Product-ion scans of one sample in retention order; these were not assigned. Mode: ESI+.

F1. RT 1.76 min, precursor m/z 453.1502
strong (>30%): 130.064 172.076
medium (5-30%): 131.067 134.044 144.078 173.078 274.104 291.099 292.124
weak (<5%): 116.034 202.087

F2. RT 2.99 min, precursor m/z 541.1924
strong (>30%): 541.190
medium (5-30%): 232.069 233.075 301.073 331.101
weak (<5%): 267.123 360.103 395.137 510.181

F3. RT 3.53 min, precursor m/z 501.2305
strong (>30%): 501.232
medium (5-30%): 181.086 225.111 243.124 347.097 499.213
weak (<5%): 127.037 137.058 195.100 349.104 499.135

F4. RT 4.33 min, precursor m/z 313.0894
strong (>30%): 108.045 156.011 156.077
medium (5-30%): 92.050 154.060 155.069 157.080 159.065 173.057 218.021 245.103 311.081 313.086
weak (<5%): 109.048 110.059 125.058 127.052 137.061 141.053 230.079

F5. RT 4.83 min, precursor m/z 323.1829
strong (>30%): 323.182
medium (5-30%): 137.059 161.058 187.056
weak (<5%): 133.062 186.068 217.099

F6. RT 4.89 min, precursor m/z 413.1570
strong (>30%): 232.071 413.157
medium (5-30%): 217.045 233.076
weak (<5%): 133.063 165.091 167.074 211.097 233.117 234.089 250.082 368.165

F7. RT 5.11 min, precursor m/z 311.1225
strong (>30%): 147.044 179.070 180.078 194.093 208.057 217.062 240.031 254.046 258.041 272.057
medium (5-30%): 119.049 151.075 161.060 162.066 163.077 165.055 195.098 201.048 202.038 203.065 205.016 210.052 221.013 222.020 223.028 225.078 229.039 232.084 236.036 239.021 241.038 255.053 257.033 269.069 273.062 287.079

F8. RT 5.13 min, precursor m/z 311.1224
strong (>30%): 119.050 147.044 179.070 180.078 202.038 203.065 217.062 254.047 258.041 272.057
medium (5-30%): 131.050 133.064 149.058 151.075 161.059 163.075 165.057 194.095 195.099 205.016 208.058 211.031 221.015 222.021 223.027 225.075 229.039 232.084 237.038 239.020 240.027 241.039 255.053 268.051 273.065 287.079

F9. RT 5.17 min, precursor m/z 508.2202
strong (>30%): 152.056 193.086
medium (5-30%): 133.065 150.067 151.073 161.060 165.089 194.090
weak (<5%): 105.070 118.041 131.050 135.034 147.045 152.021 153.058 163.074 164.084 193.041 195.098 287.085

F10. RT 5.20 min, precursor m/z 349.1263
strong (>30%): 176.083 207.101
medium (5-30%): 161.061 175.074 177.088 191.070 208.103 289.101 349.127
weak (<5%): 97.101 121.064 133.100 137.061 149.064 151.077 155.106 162.066 163.071 173.115 177.054 178.093 181.078 192.077 202.073 209.106 210.112 247.083

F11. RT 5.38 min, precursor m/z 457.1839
strong (>30%): 163.074 232.070 457.182
medium (5-30%): 107.048 164.082 167.068 189.054 193.086 217.045 233.076
weak (<5%): 133.066 135.080 137.062 150.067 161.059 162.068 165.093 168.075 176.045 203.108 215.065 217.082 234.079 247.096 250.081 292.093 455.229

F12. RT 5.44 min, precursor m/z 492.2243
strong (>30%): 136.062 193.086
medium (5-30%): 133.064 165.090 194.090 251.162 298.129
weak (<5%): 118.043 124.053 134.068 137.059 150.066 151.073 161.059 163.075 164.083 166.096 205.124

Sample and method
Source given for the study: food metagenome
Instrument: maXis
Study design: A broad survey of food and beverage samples (plant, animal, fungal, complex foods and drinks) profiled by untargeted LC-MS/MS after a standard ethanol extraction. The design is a reference catalogue of many food types rather than a controlled intervention.
Extract: ethanol-water (19:1)
Food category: food_source_plant
Setting: solid material, frozen
Method: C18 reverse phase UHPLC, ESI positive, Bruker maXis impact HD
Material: Nutmeg_dried
Study: GFOP - Food - Beverage - Data set 1
